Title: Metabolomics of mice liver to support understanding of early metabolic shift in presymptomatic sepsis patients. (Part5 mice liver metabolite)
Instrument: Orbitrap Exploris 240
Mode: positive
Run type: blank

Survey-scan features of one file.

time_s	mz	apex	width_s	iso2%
686	528.768	6.4e4	8	-
687	199.133	6.8e4	16	-
687	514.419	6.4e4	12	-
687	470.812	6.3e4	6	-
688	315.134	7.1e4	22	-
688	415.211	7.1e4	9	-
688	148.977	6.8e4	11	-
688	175.036	5.3e4	4	-
688	684.297	1.2e5	87	-
688	103.075	7.6e4	20	-
688	455.288	6.5e4	5	-
689	554.409	1.8e5	17	-
689	189.112	7.6e4	20	-
689	97.101	7.6e4	11	-
689	206.988	7.3e4	22	-
689	347.125	6.9e4	18	-
690	649.303	9.3e4	103	-
690	225.185	5.9e4	7	-
690	564.359	7.6e4	11	-
690	156.102	6.8e4	13	-
690	496.421	6.7e4	7	-
690	653.407	6.3e4	5	-
690	489.315	6.1e4	5	-
691	553.407	4.6e5	26	-
691	183.138	7.2e4	15	-
691	639.397	6.5e4	11	-
691	121.954	6.4e4	11	-
691	119.086	6.4e4	5	-
691	336.311	5.8e4	5	-
691	153.127	5.7e4	5	-
691	114.055	5.7e4	14	-
691	431.778	5.7e4	6	-
691	154.123	5.5e4	5	-
691	369.428	5.3e4	6	-
691	225.111	4.8e4	5	-
692	548.452	2.3e5	36	-
692	513.322	1.1e5	11	-
692	177.956	8.9e4	29	-
692	136.990	6.8e4	13	-
692	207.174	6.5e4	10	-
692	448.350	6.4e4	10	-
692	365.303	6.1e4	14	-
692	359.243	5.9e4	3	-
692	268.227	5.4e4	4	-
692	193.143	8.5e4	160	-
692	491.309	7.4e4	20	-
692	538.538	6.4e4	7	-
692	719.703	5.6e4	11	-
693	617.385	8.0e4	7	-
693	233.175	6.2e4	5	-
694	174.962	6.7e4	4	-
694	632.277	6.6e4	8	-
694	150.112	5.6e4	4	-
694	318.264	5.5e4	6	-
694	267.231	8.5e4	16	-
694	469.329	8.5e4	43	-
694	521.772	8.4e4	11	-
694	215.126	7.5e4	26	-
694	196.126	6.3e4	9	-
694	168.102	6.2e4	12	-
694	282.204	6.1e4	4	-
694	288.290	5.5e4	6	-
695	199.133	6.1e4	9	-
696	679.341	8.9e4	29	-
696	595.371	8.4e4	20	-
696	415.211	7.6e4	8	-
696	472.780	7.4e4	20	-
696	361.222	7.2e4	9	-
696	287.269	7.1e4	11	-
696	540.411	6.1e4	3	-
696	369.384	6.1e4	5	-
696	160.982	5.0e4	3	-
696	512.795	8.0e4	53	-
696	760.464	7.7e4	5	-
696	218.211	5.9e4	4	-
697	426.324	9.9e4	14	-
697	543.842	7.9e4	10	-
697	183.174	7.3e4	9	-
698	521.829	6.7e4	11	-
698	187.133	6.7e4	14	-
698	67.054	6.6e4	7	-
698	93.070	6.1e4	10	-
698	135.969	6.1e4	8	-
698	371.363	2.7e5	5	-
698	187.096	6.6e4	13	-
699	237.221	1.5e5	6	-
699	277.214	1.4e5	5	-
699	237.185	8.3e4	24	-
699	207.159	6.4e4	10	-
700	272.258	1.9e5	7	-
700	513.322	9.3e4	18	-
700	404.311	8.0e4	6	-
700	557.348	7.9e4	18	-
700	331.889	7.5e4	9	-
700	340.358	1.7e5	23	-
700	535.335	7.9e4	11	-
700	114.066	7.1e4	4	-
700	197.117	7.1e4	19	-
700	143.107	6.6e4	27	-
700	244.227	6.5e4	18	-
700	422.311	5.6e4	7	-
701	337.235	8.5e4	4	-
701	339.251	8.2e4	4	-
701	129.091	8.0e4	9	-
701	336.326	7.2e4	32	-
701	565.855	6.9e4	8	-
701	529.332	6.3e4	6	-
701	288.290	5.7e4	7	-
702	127.075	7.6e4	98	-
702	213.185	7.0e4	16	-
702	503.798	6.4e4	4	-
702	200.164	6.1e4	7	-
702	551.345	9.1e4	34	-
702	267.268	8.5e4	43	-
702	241.180	8.3e4	13	-
702	388.342	8.1e4	10	-
702	395.356	7.5e4	7	-
702	359.243	7.5e4	11	-
702	193.159	7.5e4	12	-
702	139.075	6.1e4	7	-
703	393.298	2.5e5	12	-
703	86.060	9.6e4	70	-
703	184.133	7.5e4	6	-
703	365.303	7.3e4	5	-
703	106.086	5.6e4	5	-
703	746.563	3.0e5	7	-
703	609.380	9.3e4	35	-
703	337.272	9.1e4	22	-
703	183.138	8.3e4	39	-
703	206.988	6.6e4	5	-
704	88.022	7.5e4	5	-
704	684.203	6.0e4	22	-
705	372.319	3.2e5	11	-
705	89.964	7.7e4	20	-
705	97.101	6.7e4	12	-
705	112.039	6.2e4	6	-
705	702.536	4.4e5	7	-
705	371.101	3.2e5	5	-
705	270.316	1.5e5	6	-
705	402.358	9.3e4	34	-
705	444.405	9.1e4	31	-
705	111.080	8.0e4	51	-
705	564.359	7.5e4	20	-
705	285.206	6.5e4	9	-
705	538.539	6.4e4	8	-
706	427.378	2.4e5	34	-
706	537.149	1.1e5	5	-
706	144.983	7.8e4	39	-
706	600.698	7.8e4	36	-
707	659.513	2.1e5	7	-
707	148.097	6.7e4	10	-
707	309.240	6.6e4	3	-
707	565.855	5.6e4	7	-
707	535.335	9.5e4	9	-
707	243.195	8.5e4	10	-
707	175.096	5.6e4	5	-
708	311.164	1.0e5	6	-
708	449.360	9.8e4	40	-
708	109.065	7.4e4	33	-
708	183.174	6.6e4	5	-
708	431.777	6.2e4	10	-
709	719.704	5.6e4	5	-
709	369.384	2.2e5	7	-
709	185.154	8.2e4	32	-
709	595.371	7.8e4	7	-
709	760.463	6.3e4	5	-
709	549.455	5.3e4	8	-
710	313.310	8.0e4	31	-
710	143.070	7.1e4	36	-
710	113.096	6.7e4	34	-
711	730.531	1.1e5	8	-
711	521.829	7.4e4	22	-
711	528.768	7.1e4	18	-
711	774.557	6.6e4	5	-
711	112.039	5.5e4	12	-
711	489.314	4.9e4	6	-
711	271.206	1.0e5	13	-
711	190.988	7.9e4	29	-
711	503.799	7.0e4	7	-
711	446.802	6.7e4	9	-
711	184.133	5.9e4	6	-
712	215.126	8.6e4	13	-
712	320.920	6.2e4	7	-
712	397.271	5.5e4	5	-
712	135.102	5.4e4	5	-
713	257.247	6.6e4	18	-
713	491.309	8.4e4	10	-
713	150.112	7.4e4	21	-
714	327.078	8.8e4	92	-
714	174.962	8.3e4	26	-
714	114.055	6.7e4	5	-
715	686.505	1.8e5	9	-
715	348.274	1.0e5	5	-
715	148.097	6.9e4	5	-
715	196.126	6.6e4	9	-
715	135.080	6.4e4	6	-
715	93.070	6.3e4	9	-
715	377.229	2.0e5	6	-
715	538.539	7.9e4	13	-
715	670.233	7.1e4	18	-
715	471.796	6.5e4	20	-
715	197.117	6.4e4	7	-
716	579.361	9.4e4	8	-
716	67.054	6.8e4	16	-
717	270.279	1.7e5	6	-
717	297.242	8.0e4	14	-
717	467.301	6.7e4	4	-
717	70.073	6.3e4	16	-
717	187.133	8.0e4	16	-
717	135.117	7.0e4	26	-
718	303.253	7.5e4	3	-
718	288.290	7.0e4	5	-
718	639.398	6.9e4	6	-
718	595.372	6.8e4	7	-
718	199.133	6.6e4	4	-
718	139.075	6.6e4	20	-
719	394.353	2.5e5	11	-
719	642.479	2.4e5	9	-
719	377.326	1.3e5	12	-
719	243.195	7.5e4	8	-
719	88.022	7.1e4	66	-
719	300.290	3.8e5	6	-
719	388.394	2.3e5	7	-
719	804.489	5.8e4	14	-
719	184.144	5.1e4	5	-
720	322.272	1.1e5	4	-
720	537.463	7.8e4	16	-
720	337.932	6.4e4	12	-
720	549.507	6.0e4	7	-
720	422.311	5.8e4	7	-
721	200.165	9.6e4	9	-
721	244.227	6.9e4	7	-
721	207.138	6.4e4	3	-
721	88.087	5.8e4	6	-
721	230.890	5.7e4	11	-
721	598.453	3.1e5	9	-
721	291.195	8.3e4	55	-
721	181.987	8.1e4	30	-
721	496.421	6.3e4	20	-
721	193.159	5.7e4	5	-
722	533.280	2.0e5	7	-
722	193.970	9.7e4	89	-
722	600.698	7.7e4	18	-
722	556.442	7.6e4	28	-
722	315.134	7.3e4	39	-
722	269.211	7.3e4	21	-
722	123.055	6.7e4	12	-
722	320.920	6.7e4	5	-
723	477.301	9.2e4	33	-
723	481.891	8.4e4	18	-
723	148.097	6.7e4	4	-
723	287.269	6.5e4	10	-
723	135.969	5.8e4	9	-
723	343.296	5.8e4	7	-
723	163.075	7.3e4	7	-
723	168.102	6.0e4	9	-
724	103.050	7.8e4	20	-
724	347.125	6.9e4	16	-
724	125.032	6.1e4	13	-
725	565.854	8.5e4	6	-
725	119.086	8.1e4	24	-
725	631.393	7.9e4	7	-
725	619.527	7.0e4	20	-
725	103.075	6.8e4	7	-
725	551.345	5.9e4	7	-
725	141.001	5.5e4	9	-
725	143.107	5.3e4	7	-
725	152.969	7.2e4	33	-
725	684.203	5.2e4	7	-
725	285.206	4.9e4	7	-
726	554.428	3.3e5	9	-
726	190.988	6.9e4	14	-
726	109.065	6.6e4	14	-
726	215.164	5.9e4	6	-
726	469.329	5.9e4	4	-
726	601.374	9.8e4	15	-
726	481.817	8.6e4	63	-
726	199.133	7.3e4	3	-
726	632.277	7.0e4	6	-
726	491.309	6.6e4	3	-
726	106.086	5.6e4	6	-
726	172.170	5.5e4	10	-
727	746.562	1.0e5	6	-
727	609.380	9.9e4	75	-
727	121.101	9.6e4	144	-
727	319.284	7.4e4	36	-
727	127.112	6.7e4	32	-
728	388.342	1.5e5	6	-
728	557.348	9.4e4	9	-
728	213.185	7.2e4	14	-
728	511.327	6.5e4	9	-
728	518.812	5.9e4	7	-
728	237.185	8.0e4	20	-
728	337.932	6.4e4	4	-
728	185.154	6.3e4	14	-
729	510.400	2.8e5	10	-
729	702.536	1.7e5	6	-
729	296.899	8.7e4	75	-
730	573.358	7.7e4	9	-
730	361.222	6.2e4	14	-
730	174.992	5.3e4	5	-
730	659.513	8.3e4	4	-
730	143.070	7.8e4	22	-
730	206.988	6.7e4	11	-
730	446.802	6.3e4	10	-
730	67.054	6.3e4	5	-
730	402.358	5.4e4	7	-
731	267.195	8.5e4	91	-
731	431.777	7.0e4	27	-
732	467.377	8.1e4	4	-
732	315.253	7.0e4	11	-
732	538.539	6.9e4	11	-
732	595.371	6.7e4	7	-
732	187.096	6.6e4	24	-
732	658.510	2.1e5	7	-
732	183.174	8.1e4	63	-
732	103.075	7.9e4	18	-
732	564.359	6.9e4	11	-
732	599.457	6.4e4	4	-
732	481.890	6.0e4	12	-
732	133.960	5.7e4	12	-
732	200.165	5.5e4	13	-
733	344.316	1.7e5	7	-
733	229.143	9.0e4	9	-
733	730.531	8.3e4	7	-
733	469.295	7.0e4	12	-
733	197.117	6.6e4	14	-
733	121.954	6.4e4	9	-
733	423.275	6.1e4	4	-
733	218.212	5.9e4	6	-
733	123.055	5.1e4	5	-
734	267.230	9.6e4	26	-
734	313.310	6.9e4	27	-
734	246.178	6.3e4	7	-
734	614.484	2.6e5	8	-
734	153.127	8.3e4	43	-
735	686.505	1.2e5	9	-
735	337.272	1.1e5	20	-
735	474.415	9.7e4	30	-
735	331.889	7.3e4	25	-
735	113.096	6.9e4	24	-
735	343.296	6.3e4	4	-
735	402.358	5.4e4	8	-
735	270.279	4.6e4	4	-
736	466.374	1.9e5	10	-
736	174.962	8.9e4	6	-
736	543.842	8.5e4	10	-
736	529.332	7.2e4	8	-
736	97.101	7.0e4	25	-
736	143.107	5.7e4	7	-
736	297.279	1.6e5	10	-
736	249.206	8.9e4	121	-
736	246.862	7.8e4	82	-
736	75.100	5.7e4	5	-
737	570.458	2.9e5	7	-
737	309.240	8.5e4	15	-
737	148.097	7.0e4	6	-
737	287.258	6.4e4	7	-
738	491.309	7.5e4	6	-
738	253.946	7.4e4	9	-
738	119.086	6.6e4	7	-
738	557.348	8.6e4	59	-
738	197.154	8.3e4	139	-
738	193.159	6.6e4	7	-
738	172.170	6.2e4	5	-
739	526.431	3.1e5	7	-
739	503.799	8.2e4	26	-
739	257.247	8.0e4	5	-
739	700.427	6.3e4	6	-
739	233.175	6.2e4	13	-
740	642.479	2.0e5	8	-
740	422.348	1.0e5	15	-
740	518.813	6.2e4	14	-
740	168.102	6.1e4	7	-
740	207.159	6.0e4	3	-
740	701.409	8.7e4	52	-
740	237.221	7.4e4	10	-
740	440.382	6.8e4	12	-
740	631.392	6.5e4	5	-
740	555.354	5.6e4	4	-
740	129.048	5.1e4	5	-
741	521.828	8.7e4	13	-
741	564.359	8.3e4	33	-
741	684.203	6.6e4	8	-
741	196.126	6.3e4	11	-
741	73.969	6.2e4	11	-
741	88.087	5.1e4	4	-
742	491.309	7.0e4	3	-
742	479.371	3.3e5	30	-
742	482.405	2.9e5	7	-
742	598.452	2.3e5	8	-
742	434.852	9.8e4	13	-
742	326.147	7.2e4	20	-
742	114.055	6.7e4	4	-
742	467.301	6.1e4	5	-
742	112.039	5.4e4	7	-
743	133.959	5.6e4	10	-
743	177.112	5.5e4	5	-
744	600.698	8.2e4	20	-
744	89.964	7.5e4	45	-
